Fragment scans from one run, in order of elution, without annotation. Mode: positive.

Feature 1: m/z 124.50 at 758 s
strong (>30%): 58.065 59.048 65.039 73.063 114.094 118.086
medium (5-30%): 59.070 72.079 77.038 84.958 93.062 95.037 115.054 121.027

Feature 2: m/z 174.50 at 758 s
strong (>30%): 84.958 105.069 107.087 133.063 135.043 135.085 139.037 149.021 158.096 159.066 163.072 164.085 164.129 170.094

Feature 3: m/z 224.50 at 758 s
strong (>30%): 181.087
medium (5-30%): 139.040 153.054 163.076 182.090
weak (<5%): 205.160

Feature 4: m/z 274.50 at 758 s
strong (>30%): 149.024
medium (5-30%): 121.031 129.021 143.035 150.027 181.087 182.092 185.081 217.108 219.174 223.099 263.092
weak (<5%): 163.078 205.087

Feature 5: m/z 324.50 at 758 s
strong (>30%): 315.131 316.244
medium (5-30%): 197.118 269.129 291.188 294.193 297.126 299.137 303.165 314.148 314.232 316.132 320.290 321.296

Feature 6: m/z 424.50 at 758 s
strong (>30%): 414.298 415.300
medium (5-30%): 158.079 161.132 175.143 201.162 215.178 321.255 339.266 340.276 355.259 412.281
weak (<5%): 337.249 416.301

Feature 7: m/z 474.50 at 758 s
strong (>30%): 414.301 415.304 472.303
medium (5-30%): 321.258 339.268 341.016 412.282 416.305 429.091 432.307 445.119 450.317 463.269 466.320

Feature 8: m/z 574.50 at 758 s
strong (>30%): 317.017 355.262 373.272 391.282 414.283 526.226 552.305 557.245 559.263 560.275 561.251 562.339 569.224 569.283

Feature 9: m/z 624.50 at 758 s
strong (>30%): 355.068 381.317 432.311 605.274 607.281 610.174 611.181 613.323
medium (5-30%): 399.328 414.297 611.264 612.187 615.245 621.218

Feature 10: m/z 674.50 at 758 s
strong (>30%): 299.141 315.104 315.136 429.164 511.199 529.211 530.217 647.243 664.312 665.252 667.355 668.357
medium (5-30%): 629.235 651.328

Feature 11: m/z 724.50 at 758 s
strong (>30%): 86.097 120.080 129.102 159.091 499.107 703.197 704.204 719.224 721.217 722.198
medium (5-30%): 70.065 705.202 719.385 720.245

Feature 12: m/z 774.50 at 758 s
strong (>30%): 70.064 86.095 120.080 129.101 130.062 159.091 627.317 719.879 753.406 762.900 763.393 763.908 764.403 767.422

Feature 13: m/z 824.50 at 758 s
strong (>30%): 70.064 86.095 120.079 129.101 159.091 217.079 762.889 763.402 804.396 805.452 805.591 806.722 806.829 809.152

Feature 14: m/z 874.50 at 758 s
strong (>30%): 853.058 854.326 855.445 855.561 856.711 856.873 857.979 860.488
medium (5-30%): 120.079 129.102 159.091 851.891 855.177 857.642

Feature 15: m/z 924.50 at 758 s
strong (>30%): 907.983 908.109 909.352 909.456 909.553 910.152 910.689 910.820 911.390 912.033 913.234 913.385
medium (5-30%): 909.225 911.854

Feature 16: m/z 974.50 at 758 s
strong (>30%): 969.253 970.634 971.406 972.041
medium (5-30%): 967.466 969.093 970.470 970.865 971.244 971.713 971.816 972.201 972.844 972.972

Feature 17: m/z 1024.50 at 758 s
strong (>30%): 1004.638 1005.102 1005.297 1006.699 1006.846 1007.453 1008.119 1008.294 1008.455 1009.188 1009.504 1009.694 1011.041 1012.443

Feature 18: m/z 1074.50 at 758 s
strong (>30%): 1050.825 1051.221 1051.404 1051.583 1051.754 1052.942 1053.098 1053.856 1054.594

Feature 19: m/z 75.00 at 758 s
strong (>30%): 59.048
medium (5-30%): 53.001 53.038 60.043 60.078 61.029 69.044 72.080
weak (<5%): 70.065

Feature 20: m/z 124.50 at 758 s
strong (>30%): 58.064 59.048 114.086 116.067 118.084 122.089
medium (5-30%): 56.050 59.071 65.037 70.066 73.063 77.038 91.053 121.025

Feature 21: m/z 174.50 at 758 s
strong (>30%): 84.960 95.087 107.086 135.044 135.104 139.042 141.958 149.024 153.056 159.067 163.041 163.076 170.098 171.148

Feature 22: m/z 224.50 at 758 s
strong (>30%): 181.086
medium (5-30%): 139.039 153.055 163.076 182.090
weak (<5%): 205.160

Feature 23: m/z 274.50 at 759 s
strong (>30%): 149.023 181.085
medium (5-30%): 121.028 143.033 150.025 185.082 219.174 223.094 263.094
weak (<5%): 129.016 182.087 203.140 217.105

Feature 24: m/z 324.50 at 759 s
strong (>30%): 299.137 315.131 316.250 320.294
medium (5-30%): 215.124 227.118 243.120 297.124 303.170 311.222 313.148 314.233 316.133 317.021

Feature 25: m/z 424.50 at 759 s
strong (>30%): 414.299 415.305
medium (5-30%): 175.144 201.163 207.030 321.258 339.265 355.264 373.273 412.275
weak (<5%): 177.127 185.120 409.241 416.304

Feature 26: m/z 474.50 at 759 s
strong (>30%): 341.016 414.299 415.305 445.120 472.299
medium (5-30%): 321.257 339.268 412.288 429.091 430.295 432.314 450.324 463.264 466.319

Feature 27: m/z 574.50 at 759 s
strong (>30%): 317.013 355.263 373.273 391.282 550.294 553.239 557.216 559.226 561.283 561.395 563.284 567.235 568.300 571.256

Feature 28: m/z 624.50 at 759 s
strong (>30%): 355.069 432.309 605.276 610.190 611.182 612.178 618.381
medium (5-30%): 299.142 399.329 593.373 601.270 606.277 613.324 616.234

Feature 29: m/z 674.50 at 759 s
strong (>30%): 429.164 529.208 664.311 667.348 668.345 669.345
medium (5-30%): 299.137 333.110 511.200 530.211 647.239 665.244 665.306 666.310

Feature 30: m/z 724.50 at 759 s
strong (>30%): 120.079 159.089 499.109 703.197 704.210 719.219 721.210
medium (5-30%): 70.064 86.095 129.101 217.079 701.375 719.367 720.228

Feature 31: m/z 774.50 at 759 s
strong (>30%): 70.064 86.095 120.080 129.101 130.061 159.091 762.076 762.892 763.395 763.912 764.401 765.357 766.414 767.417

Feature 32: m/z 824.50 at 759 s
strong (>30%): 70.064 86.095 120.080 129.101 159.090 762.896 763.398 804.406 805.434 806.718 807.331 807.874 808.049 808.965

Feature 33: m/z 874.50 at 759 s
strong (>30%): 86.097 120.081 129.102 159.091 852.998 853.233 853.855 854.266 854.377 855.529 856.770 857.627 858.009 860.482

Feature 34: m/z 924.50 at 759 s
strong (>30%): 908.035 909.390 910.486 910.710 910.808 912.034 913.384 915.957
medium (5-30%): 908.390 909.532 911.410 911.570 913.256 914.811

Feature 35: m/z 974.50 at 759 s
strong (>30%): 969.144 969.285 970.522 970.663 971.823 971.992 972.125
medium (5-30%): 970.288 970.875 971.362 971.519 971.917 972.325 972.837

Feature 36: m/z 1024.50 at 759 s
strong (>30%): 1005.175 1006.769 1007.462 1008.063 1008.259 1008.980 1009.641 1009.747 1010.569 1011.129 1011.794 1012.565 1013.946
medium (5-30%): 1015.443

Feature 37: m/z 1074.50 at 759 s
strong (>30%): 1050.887 1051.445 1052.010 1052.944 1053.091

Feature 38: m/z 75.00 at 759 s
strong (>30%): 59.048
medium (5-30%): 53.001 60.044 60.079 61.029 69.045 70.063 73.066
weak (<5%): 51.022 53.038

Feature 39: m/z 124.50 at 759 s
strong (>30%): 58.066 59.050 65.039 91.056 109.012 118.088
medium (5-30%): 67.056 72.082 73.067 77.039 79.054 92.060 93.044 122.096

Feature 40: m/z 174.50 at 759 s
strong (>30%): 93.063 117.071 121.031 129.072 135.045 139.040 149.025 151.118 153.058 156.078 161.100 163.075 165.079 171.098

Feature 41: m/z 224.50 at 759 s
strong (>30%): 181.085
medium (5-30%): 139.038 149.023 163.074 182.089
weak (<5%): 205.158

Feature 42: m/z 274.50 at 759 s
strong (>30%): 149.022
medium (5-30%): 143.031 150.024 181.084 185.078 205.084 217.104 219.173 223.093
weak (<5%): 121.029 224.097 263.091

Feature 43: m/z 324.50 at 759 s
strong (>30%): 315.135
medium (5-30%): 165.079 175.106 223.067 240.115 257.172 283.106 297.119 299.138 314.233 316.137 316.248 317.021 320.294

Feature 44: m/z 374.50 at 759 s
strong (>30%): 149.023 266.998 355.070 355.264 356.260 364.075 365.159
medium (5-30%): 281.052 339.005 341.097 366.139 370.300 371.108 371.240

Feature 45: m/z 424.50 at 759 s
strong (>30%): 414.301
medium (5-30%): 211.160 215.178 321.260 339.268 355.263 373.273 415.307
weak (<5%): 175.148 177.125 201.164 227.176 340.272 410.184

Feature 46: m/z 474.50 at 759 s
strong (>30%): 341.016 414.302 415.306 445.124 472.303
medium (5-30%): 339.268 412.286 429.088 430.090 431.306 432.309 450.323 463.272 464.288

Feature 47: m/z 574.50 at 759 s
strong (>30%): 317.021 354.979 355.246 373.273 391.284 553.239 560.400 560.471 561.236 561.289 562.270 568.322 569.260 571.269

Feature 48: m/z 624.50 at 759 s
strong (>30%): 299.139 355.072 356.070 381.317 399.331 414.303 417.344 432.314 605.274 610.183 611.186 612.189 613.180
medium (5-30%): 357.067

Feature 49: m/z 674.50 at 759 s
strong (>30%): 299.141 333.105 414.299 443.139 511.198 529.203 629.217 647.242 664.300 664.367 665.237 667.345 668.354 669.343

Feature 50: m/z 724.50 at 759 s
strong (>30%): 120.083 129.103 159.094 499.112 703.204 704.204 719.233
medium (5-30%): 70.066 86.098 130.066 705.204 708.515 719.388 721.206

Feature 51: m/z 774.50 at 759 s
strong (>30%): 70.065 86.097 120.082 129.103 159.092 217.081 627.332 719.383 762.093 762.909 763.404 763.890 764.400 764.924

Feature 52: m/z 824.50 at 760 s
strong (>30%): 70.065 86.095 120.081 129.103 159.092 762.900 763.396 783.428 804.400 805.477 805.616 806.766 807.981 808.432

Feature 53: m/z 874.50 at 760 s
strong (>30%): 120.082 129.104 159.093 853.087 854.178 854.338 855.542 855.668 856.171 856.686 856.829 857.956 858.134 860.435

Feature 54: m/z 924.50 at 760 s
strong (>30%): 908.093 908.954 909.463 910.621 910.760 911.495 911.964 912.117 912.855 913.407 914.666 915.823
medium (5-30%): 906.688 908.749

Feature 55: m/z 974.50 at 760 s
strong (>30%): 969.101 969.261 970.587 970.724 971.307 971.843 972.017 972.160 972.308 972.805
medium (5-30%): 951.101 971.406 971.545 972.902

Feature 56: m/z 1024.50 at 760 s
strong (>30%): 1005.246 1006.811 1008.026 1008.222 1009.606 1009.736 1011.049 1011.821 1012.485 1013.912
medium (5-30%): 1005.375 1007.567 1008.993 1012.621

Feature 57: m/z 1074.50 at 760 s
strong (>30%): 1050.852 1051.361 1051.566 1052.322 1052.529 1053.158

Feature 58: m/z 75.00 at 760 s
strong (>30%): 59.050
medium (5-30%): 53.003 60.047 61.042 69.046 72.083
weak (<5%): 51.023 70.064

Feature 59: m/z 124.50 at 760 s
strong (>30%): 58.067 59.049 65.039 73.065 118.085 121.032
medium (5-30%): 55.054 72.081 77.041 93.038 93.069 108.090 109.015 109.072

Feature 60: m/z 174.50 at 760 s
strong (>30%): 105.068 121.025 135.042 139.037 149.023 152.046 153.051 158.096 158.156 163.039 163.075 170.095 171.151 172.103

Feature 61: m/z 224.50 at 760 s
strong (>30%): 181.084
medium (5-30%): 139.038 153.054 163.074 182.088 205.158
weak (<5%): 149.021

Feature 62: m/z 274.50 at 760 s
strong (>30%): 149.023
medium (5-30%): 143.033 150.027 181.085 185.082 217.107 219.172 223.094
weak (<5%): 163.076 205.086 263.095

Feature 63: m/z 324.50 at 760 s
strong (>30%): 269.132 299.137 315.134 316.137 316.253
medium (5-30%): 133.093 243.111 277.122 303.190 314.155 314.234 315.088 317.107 320.295

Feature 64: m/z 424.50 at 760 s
strong (>30%): 414.302 415.307
medium (5-30%): 133.101 158.079 161.132 175.142 321.260 339.268 355.264 373.273 374.278 405.267 411.178 413.222

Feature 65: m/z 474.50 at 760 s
strong (>30%): 341.014 414.299 415.300 432.307 472.301
medium (5-30%): 342.019 412.286 429.087 433.323 445.115 446.121 450.322 463.266 466.312

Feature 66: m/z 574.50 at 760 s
strong (>30%): 317.018 373.271 391.285 392.285 551.257 551.329 553.244 555.260 557.143 561.244 562.257 563.250 568.285 569.250

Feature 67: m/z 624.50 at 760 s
strong (>30%): 299.141 355.070 356.071 414.303 417.331 605.277 607.294 608.156 610.186 611.179 612.193 613.200 615.264 621.252

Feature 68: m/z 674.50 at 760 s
strong (>30%): 333.108 443.145 529.211 530.209 629.217 664.305 665.241 667.342 668.350
medium (5-30%): 299.138 315.103 429.168 647.234 666.256

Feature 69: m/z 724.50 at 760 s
strong (>30%): 120.082 159.093 499.114 703.204 704.215 719.248 721.216
medium (5-30%): 70.066 86.097 129.104 515.112 704.381 705.221 719.403

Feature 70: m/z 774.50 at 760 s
strong (>30%): 70.066 86.097 120.081 129.103 130.065 159.094 217.084 758.211 760.778 762.903 763.409 763.918 764.421 766.957

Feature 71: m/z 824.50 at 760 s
strong (>30%): 70.066 86.097 120.082 129.105 130.064 159.093 217.084 762.909 763.409 804.436 805.434 805.667 806.733 807.399

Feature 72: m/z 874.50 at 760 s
strong (>30%): 120.081 129.103 159.092 853.087 853.760 854.380 855.483 855.586 856.287 856.447 856.758 857.472 859.469 860.488

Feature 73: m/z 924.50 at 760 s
strong (>30%): 907.992 908.127 909.230 909.411 909.559 910.094 910.655 910.748 910.867 911.491 911.892 912.006 912.115 913.391

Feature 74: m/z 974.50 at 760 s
strong (>30%): 970.641 971.394 972.079 972.890
medium (5-30%): 969.108 969.255 970.446 970.780 970.882 971.044 971.722 972.319 972.546 972.744

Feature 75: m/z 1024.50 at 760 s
strong (>30%): 1005.220 1005.368 1006.135 1006.428 1006.810 1007.513 1007.949 1008.110 1008.274 1009.013 1009.684 1011.039 1011.290 1012.564

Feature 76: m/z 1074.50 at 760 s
strong (>30%): 1050.913 1051.190 1051.405 1051.542 1052.980 1053.109 1053.886 1055.862

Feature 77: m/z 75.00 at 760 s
strong (>30%): 59.049
medium (5-30%): 53.002 56.050 60.048 61.029 61.039 69.048
weak (<5%): 50.016 51.023 54.001 55.055 70.063 72.079

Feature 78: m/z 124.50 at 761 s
strong (>30%): 58.065 59.049 65.038 91.055 118.086
medium (5-30%): 59.071 60.052 73.065 77.039 93.062 108.076 109.017 121.026 122.095

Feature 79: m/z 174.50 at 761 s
strong (>30%): 91.055 120.080 135.116 139.037 142.994 149.021 150.026 152.049 153.054 153.125 158.091 160.118 163.036 163.077

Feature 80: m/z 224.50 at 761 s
strong (>30%): 181.085
medium (5-30%): 139.039 149.023 153.054 163.075 182.089 205.159

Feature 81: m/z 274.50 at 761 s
strong (>30%): 149.023
medium (5-30%): 143.032 150.026 181.085 185.081 205.084 217.105 219.174 223.096
weak (<5%): 121.029 129.018 163.075 263.093

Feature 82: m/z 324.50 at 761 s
strong (>30%): 315.138
medium (5-30%): 163.091 273.131 283.115 287.139 293.182 299.141 303.169 304.176 311.103 311.205 314.234 316.157 316.250

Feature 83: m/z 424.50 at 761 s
strong (>30%): 414.301
medium (5-30%): 201.163 321.263 338.996 339.271 355.262 373.274 411.189 412.277 415.305
weak (<5%): 161.133 175.146 215.175 341.011

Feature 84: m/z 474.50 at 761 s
strong (>30%): 341.017 414.299 415.307 445.114 464.281 472.305
medium (5-30%): 342.020 369.124 412.282 429.088 431.082 432.312 446.118 465.285

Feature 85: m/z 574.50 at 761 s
strong (>30%): 357.284 373.278 391.283 425.386 555.224 557.244 559.267 561.275 562.274 565.310 567.238 568.281 569.307 571.277

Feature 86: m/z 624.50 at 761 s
strong (>30%): 355.069 381.315 414.301 432.311 601.271 605.270 609.290 610.186 611.181 611.362 612.178
medium (5-30%): 356.070 399.323 593.369

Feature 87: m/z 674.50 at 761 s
strong (>30%): 299.137 315.107 333.106 429.166 443.142 511.198 529.204 629.223 647.227 651.335 664.309 665.244 667.335 668.338

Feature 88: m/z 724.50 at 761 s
strong (>30%): 120.081 129.101 159.092 499.110 703.200 704.202 719.232
medium (5-30%): 70.065 86.096 130.064 500.113 701.367 705.221 721.222

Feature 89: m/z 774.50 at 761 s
strong (>30%): 70.065 84.045 86.096 120.081 129.102 130.061 159.094 684.370 719.896 761.674 762.079 762.909 763.408 763.904

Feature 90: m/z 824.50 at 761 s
strong (>30%): 70.065 86.097 120.081 129.103 159.093 762.912 763.405 805.399 805.588 806.734 807.447 808.008 809.038 810.403

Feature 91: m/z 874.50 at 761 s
strong (>30%): 120.082 129.104 159.093 853.012 854.360 855.464 855.611 856.640 856.838 858.046 859.466
medium (5-30%): 86.097 855.023 864.241

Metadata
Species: Homo sapiens
MS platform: TripleTOF 5600+
This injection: clinical group: NASH with hepatocellular carcinoma; method: SWATH positive mode; material: serum
Title: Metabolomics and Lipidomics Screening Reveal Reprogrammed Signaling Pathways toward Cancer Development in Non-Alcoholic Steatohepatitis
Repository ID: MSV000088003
